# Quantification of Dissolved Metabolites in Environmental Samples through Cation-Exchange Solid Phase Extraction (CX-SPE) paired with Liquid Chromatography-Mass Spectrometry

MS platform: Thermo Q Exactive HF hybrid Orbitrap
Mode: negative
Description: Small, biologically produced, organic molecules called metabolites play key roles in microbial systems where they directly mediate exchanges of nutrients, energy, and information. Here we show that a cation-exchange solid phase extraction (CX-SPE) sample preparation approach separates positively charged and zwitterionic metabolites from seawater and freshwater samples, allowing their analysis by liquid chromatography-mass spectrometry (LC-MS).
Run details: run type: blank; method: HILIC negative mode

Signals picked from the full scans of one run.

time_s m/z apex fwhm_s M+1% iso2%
269 152.046 1.0e5 4 - -
269 155.035 9.7e4 10 - -
269 191.057 9.0e4 11 - -
269 115.029 8.2e4 18 - -
269 230.105 7.5e4 18 - -
269 117.019 7.5e4 12 - -
269 201.089 7.4e4 24 - -
269 119.036 7.1e4 8 - -
269 146.047 7.1e4 11 - -
269 170.046 6.3e4 41 - -
269 242.105 6.3e4 32 - -
269 125.071 6.0e4 8 - -
269 243.009 5.6e4 22 - -
269 158.035 5.4e4 45 - -
269 96.044 5.4e4 31 - -
269 192.089 4.9e4 8 - -
269 160.070 4.7e4 20 - -
269 158.055 4.5e4 22 - -
269 162.030 4.4e4 68 - -
269 107.061 4.3e4 9 - -
269 112.051 4.1e4 13 - -
270 61.017 1.4e5 9 - -
270 147.031 7.4e4 9 - -
271 78.966 2.2e5 444 - -
271 200.002 1.7e5 14 - -
271 210.019 1.3e5 15 - -
271 194.940 5.8e4 105 - -
271 283.098 4.2e4 47 - -
272 215.999 2.0e5 31 - -
272 146.024 1.5e5 37 - -
272 61.010 4.9e4 27 - -
273 225.090 1.6e5 16 - -
273 196.064 9.9e4 61 - -
273 174.067 9.7e4 12 - -
273 169.052 9.4e4 23 - -
273 131.044 5.3e4 41 - -
273 219.089 4.3e4 25 - -
274 227.604 4.8e4 34 - -
274 94.962 4.6e4 55 - -
274 269.104 4.4e4 53 - -
274 140.985 4.3e4 40 - -
274 108.995 6.5e4 25 - -
275 238.018 4.2e4 24 - -
276 122.035 2.8e5 3 - -
276 165.981 4.9e4 10 - -
277 139.998 1.6e5 13 - -
277 210.041 4.6e4 25 - -
277 198.954 4.6e4 53 - -
277 91.039 4.6e4 81 - -
278 212.019 4.5e4 9 - -
279 61.003 1.1e5 4 - -
279 223.997 4.8e4 20 - -
280 165.030 4.2e4 19 - -
281 206.005 1.2e5 27 - -
282 122.035 3.2e5 8 - -
282 66.009 2.9e5 7 - -
282 108.019 1.5e5 6 - -
282 69.008 1.3e5 6 - -
282 104.024 1.1e5 6 - -
282 109.051 9.2e4 8 - -
282 151.062 6.9e4 6 - -
282 180.078 4.7e4 28 - -
284 226.018 8.4e4 14 - -
285 223.018 7.5e4 16 - -
285 166.014 5.1e4 50 - -
285 170.082 4.4e4 108 - -
286 261.097 1.9e5 34 - -
286 205.051 4.6e4 23 - -
288 167.002 4.8e4 48 - -
289 210.932 9.3e4 86 - -
289 193.494 7.1e4 22 - -
289 207.066 4.5e4 32 - -
289 269.025 4.5e4 11 - -
290 221.082 4.5e4 33 - -
291 208.935 2.1e5 100 - -
291 204.017 1.3e5 32 21 -
291 267.009 9.1e4 17 - -
291 61.036 6.8e4 22 - -
291 203.999 1.5e5 35 - -
291 139.032 8.2e4 23 - -
291 155.946 5.3e4 36 - -
291 94.963 5.1e4 41 - -
291 88.039 4.5e4 63 - -
292 208.002 9.2e4 32 35 -
292 473.284 9.2e4 118 - -
292 212.019 4.2e4 26 - -
293 168.992 2.3e5 37 - -
293 235.098 6.9e4 27 - -
294 232.925 1.1e5 76 - -
294 256.066 1.0e5 42 - -
294 182.009 4.6e4 15 - -
295 241.997 4.6e4 8 - -
295 229.085 4.4e4 29 - -
296 168.030 4.5e4 42 - -
297 173.957 1.1e5 118 - -
297 226.011 4.3e4 11 - -
297 61.010 4.1e4 19 - -
298 135.067 2.0e5 13 - -
298 167.053 1.3e5 39 - -
298 199.074 8.0e4 15 - -
298 201.089 7.3e4 16 - -
298 117.020 7.0e4 13 - -
298 125.899 6.5e4 18 - -
298 137.071 5.5e4 18 - -
298 269.042 5.4e4 20 - -
298 215.105 5.3e4 11 - -
298 242.105 4.8e4 31 - -
298 164.066 4.5e4 26 - -
298 178.062 4.4e4 19 - -
298 200.058 4.3e4 20 - -
299 61.002 1.3e5 3 - -
299 229.993 1.2e5 28 - -
300 109.051 8.2e4 18 - -
300 286.913 8.1e4 74 - -
300 174.954 7.6e4 90 - -
300 134.046 5.9e4 20 - -
301 176.094 4.5e4 9 - -
302 162.078 1.9e5 13 - -
302 120.019 7.4e4 12 - -
302 237.090 5.9e4 30 - -
302 235.061 4.8e4 20 - -
303 146.035 1.0e5 12 - -
303 172.070 4.7e4 22 - -
303 154.014 4.1e4 13 - -
304 94.029 2.9e5 17 - -
304 90.009 2.2e5 12 - -
304 108.019 1.6e5 13 - -
304 135.056 1.1e5 13 - -
304 76.987 7.7e4 11 - -
304 94.004 7.5e4 6 - -
304 98.035 6.0e4 21 - -
304 187.073 4.3e4 16 - -
304 176.057 4.3e4 18 - -
304 183.992 4.2e4 8 - -
305 213.089 9.2e4 15 - -
305 212.133 4.9e4 41 - -
305 94.997 4.8e4 41 - -
307 188.990 5.7e4 13 - -
307 227.599 4.9e4 22 - -
308 336.328 2.8e5 194 - -
308 313.932 1.2e5 11 - -
308 61.027 6.6e4 18 - -
308 167.053 1.4e5 6 - -
311 214.018 4.4e4 11 - -
314 76.003 8.4e4 8 - -
314 228.205 5.9e4 11 - -
314 421.170 5.9e4 15 - -
315 68.013 3.6e5 4 - -
315 150.067 3.1e5 5 - -
315 66.009 3.1e5 16 - -
315 122.035 3.0e5 4 - -
315 110.035 2.9e5 5 - -
315 116.024 2.9e5 5 - -
315 90.009 2.4e5 9 - -
315 95.024 2.3e5 5 - -
315 177.078 2.2e5 5 - -
315 108.019 2.1e5 7 - -
315 93.008 2.0e5 11 - -
315 162.078 2.0e5 6 - -
315 121.040 1.8e5 11 - -
315 108.056 1.7e5 5 - -
315 89.013 1.6e5 6 - -
315 134.072 1.5e5 4 - -
315 161.046 1.5e5 6 - -
315 67.029 1.5e5 9 - -
315 69.008 1.4e5 14 - -
315 160.062 1.3e5 6 - -
315 104.024 1.1e5 8 - -
315 76.987 1.1e5 14 - -
315 167.053 1.1e5 5 - -
315 199.074 7.5e4 7 - -
315 94.040 6.3e4 13 - -
316 136.051 3.7e5 5 - -
316 175.062 2.9e5 7 - -
316 144.056 2.8e5 6 - -
316 172.062 2.6e5 8 - -
316 162.067 2.3e5 6 - -
316 198.078 2.2e5 13 - -
316 189.078 2.2e5 6 - -
316 146.072 2.1e5 5 - -
316 210.079 2.0e5 9 - -
316 225.090 1.9e5 5 - -
316 200.094 1.9e5 10 - -
316 149.046 1.8e5 6 - -
316 119.061 1.7e5 8 - -
316 216.089 1.5e5 10 - -
316 202.073 1.5e5 15 - -
316 183.067 1.5e5 7 - -
316 160.051 1.4e5 6 - -
316 174.078 1.3e5 15 - -
316 133.040 1.2e5 11 - -
316 156.056 1.1e5 6 - -
316 115.029 1.1e5 5 - -
316 204.089 9.8e4 12 - -
316 165.078 9.7e4 13 - -
316 188.058 9.5e4 6 - -
316 239.106 8.7e4 10 - -
316 188.094 8.4e4 6 - -
316 146.047 6.1e4 9 - -
316 139.975 4.3e4 15 - -
317 61.017 1.8e5 12 - -
317 312.173 5.3e4 23 - -
318 61.962 1.4e5 11 - -
318 61.036 7.6e4 8 - -
318 62.032 7.2e4 9 - -
318 241.218 6.5e4 16 - -
318 212.017 5.8e4 6 - -
320 223.873 9.8e4 10 - -
320 94.963 6.8e4 14 - -
321 221.875 1.2e5 16 - -
321 117.055 8.8e4 27 - -
322 190.503 3.3e5 29 - -
322 61.115 2.5e5 17 - -
322 190.999 1.5e5 33 - -
323 251.032 1.5e5 28 - -
323 297.154 9.7e4 26 - -
323 134.894 8.1e4 26 - -
323 229.018 7.2e4 21 - -
323 212.002 6.4e4 18 - -
323 61.951 1.1e5 11 - -
323 61.968 1.0e5 16 - -
324 201.510 1.4e5 22 - -
324 339.201 1.3e5 52 - -
324 129.055 1.1e5 14 - -
324 444.200 1.0e5 13 - -
324 110.939 7.1e4 26 - -
325 148.970 8.1e4 8 - -
325 95.975 7.8e4 13 - -
327 101.024 1.3e5 6 - -
327 61.974 1.0e5 14 - -
328 62.005 7.7e4 12 - -
329 62.004 8.5e4 15 - -
330 112.998 1.4e5 28 - -
331 68.013 3.1e5 12 - -
331 115.920 1.4e5 22 - -
331 144.056 1.4e5 7 - -
331 101.980 1.2e5 5 - -
331 84.008 8.5e4 9 - -
332 284.268 3.5e5 204 - -
332 249.977 3.5e5 317 - -
332 61.942 1.9e5 11 - -
332 62.033 1.8e5 9 - -
332 89.023 8.9e4 6 - -
333 65.997 2.8e5 14 - -
333 180.090 2.1e5 21 - -
333 138.067 1.5e5 8 - -
333 108.056 1.3e5 10 - -
333 339.928 1.2e5 18 - -
333 137.035 9.9e4 7 - -
335 227.596 1.7e5 20 - -
335 167.053 1.5e5 38 - -
336 143.034 1.2e5 18 - -
336 117.055 1.0e5 6 - -
337 105.045 2.5e5 13 - -
337 82.029 2.2e5 13 - -
337 122.035 1.9e5 10 - -
337 115.039 1.1e5 9 - -
338 66.009 3.5e5 5 - -
338 108.019 2.5e5 6 - -
338 88.003 2.3e5 19 - -
338 150.067 2.2e5 12 - -
338 124.051 1.6e5 11 - -
338 177.078 1.5e5 7 - -
338 162.067 1.5e5 8 - -
338 225.090 1.2e5 9 - -
339 62.013 3.4e5 17 - -
339 325.185 2.6e5 142 - -
339 311.170 1.9e5 271 - -
341 61.962 2.2e5 15 - -
341 231.944 2.1e5 23 - -
341 121.029 8.1e4 6 - -
342 61.961 1.9e5 14 - -
342 358.055 1.9e5 24 - -
343 242.177 1.6e5 13 - -
344 62.032 3.2e5 10 - -
344 227.597 1.8e5 11 - -
344 112.985 1.7e5 41 - -
344 339.905 1.3e5 31 - -
345 304.087 3.2e5 28 - -
346 227.592 2.2e5 18 - -
346 394.126 1.8e5 28 - -
346 203.999 1.6e5 9 - -
346 162.939 1.1e5 16 - -
347 65.997 2.8e5 5 - -
347 61.001 2.6e5 14 - -
347 99.019 2.3e5 5 - -
347 107.024 2.0e5 11 - -
347 69.008 1.8e5 5 - -
347 89.013 1.4e5 7 - -
347 479.103 1.3e5 4 - -
347 249.971 1.3e5 46 - -
347 124.051 1.3e5 5 - -
348 217.007 2.1e5 6 - -
348 188.990 1.3e5 5 - -
348 210.501 1.3e5 12 - -
348 186.906 9.8e4 6 - -
349 163.062 3.3e5 21 - -
349 122.035 2.6e5 11 - -
349 172.062 1.6e5 11 - -
349 198.078 1.5e5 7 - -
349 212.002 1.0e5 12 - -
350 178.081 3.3e5 7 - -
350 135.097 2.9e5 8 - -
350 111.055 2.2e5 8 - -
350 206.005 1.6e5 4 - -
350 390.176 1.5e5 5 - -
350 108.056 1.4e5 10 - -
350 134.072 1.3e5 3 - -
350 210.989 1.1e5 10 - -
350 339.201 9.8e4 31 - -
350 228.034 8.1e4 8 - -
350 190.991 6.7e4 9 - -
351 227.202 2.3e5 276 - -
351 244.029 1.4e5 6 - -
352 172.122 1.4e5 8 - -
353 235.954 3.6e5 10 - -
353 61.017 1.8e5 12 - -
353 117.055 1.7e5 10 - -
353 313.932 1.3e5 16 - -
353 185.154 5.6e4 15 - -
353 109.941 5.3e4 17 - -
355 183.008 1.6e5 15 - -
355 258.045 1.0e5 13 - -
355 114.068 5.2e4 8 - -
356 201.510 2.5e5 20 26 -
356 221.082 4.4e4 14 - -
357 328.156 4.9e4 63 - -
357 103.039 4.7e4 25 - -
358 167.053 1.3e5 7 - -
358 133.065 7.5e4 54 - -
359 154.087 1.2e5 58 - -
359 91.039 5.7e4 42 - -
360 122.035 1.3e5 9 - -
360 206.013 9.2e4 16 - -
360 94.991 6.9e4 8 - -
360 241.218 4.8e4 24 - -
361 116.928 1.7e5 17 - -
361 139.937 4.3e4 12 - -
362 184.002 4.9e4 21 - -
362 169.834 4.9e4 32 - -
362 95.984 4.6e4 8 - -
363 381.204 1.2e5 92 - -
363 258.922 4.7e4 24 - -
363 242.177 1.2e5 73 - -
363 260.130 5.8e4 49 - -
364 167.053 1.2e5 19 - -
365 134.020 2.1e5 12 - -
366 61.005 4.3e4 21 - -
367 195.002 5.0e4 23 - -
368 194.506 8.0e4 25 - -
368 138.030 5.0e4 22 - -
369 134.035 3.5e5 18 - -
369 82.029 3.4e5 33 - -
369 123.056 3.3e5 16 - -
369 147.067 3.2e5 18 - -
369 124.051 2.9e5 17 - -
369 150.067 2.9e5 18 - -
369 159.067 2.8e5 18 - -
369 110.035 2.7e5 18 - -
369 66.009 2.6e5 16 - -
369 122.035 2.6e5 5 - -
369 95.024 2.4e5 18 - -
369 177.078 2.0e5 17 - -
369 138.067 2.0e5 18 - -
369 96.056 1.9e5 23 - -
369 162.078 1.9e5 12 - -
369 111.055 1.9e5 27 - -
369 108.056 1.8e5 18 - -
369 116.024 1.8e5 17 - -
369 149.046 1.8e5 16 - -
369 135.067 1.7e5 19 - -
369 189.078 1.7e5 13 - -
369 65.997 1.6e5 21 - -
369 121.040 1.5e5 15 - -
369 108.019 1.5e5 14 - -
369 97.040 1.4e5 17 - -
369 134.072 1.2e5 16 - -
369 161.083 1.2e5 14 - -
369 160.051 1.2e5 13 - -
369 174.078 1.1e5 13 - -
369 94.029 1.1e5 16 - -
369 120.019 8.0e4 10 - -
369 104.024 7.8e4 18 - -
369 164.082 7.6e4 19 - -
369 148.062 7.2e4 20 - -
369 79.029 7.1e4 14 - -
369 152.046 6.6e4 21 - -
369 94.040 6.1e4 21 - -
369 134.059 5.6e4 24 - -
369 196.025 5.5e4 38 - -
369 122.071 5.3e4 36 - -
369 84.044 4.8e4 38 - -
369 187.073 4.7e4 8 - -
369 94.004 4.7e4 22 - -
369 165.041 4.6e4 35 - -
369 93.045 4.5e4 15 - -
369 117.020 4.5e4 10 - -
369 178.073 4.3e4 17 - -
369 223.074 4.2e4 9 - -
370 148.051 3.5e5 17 - -
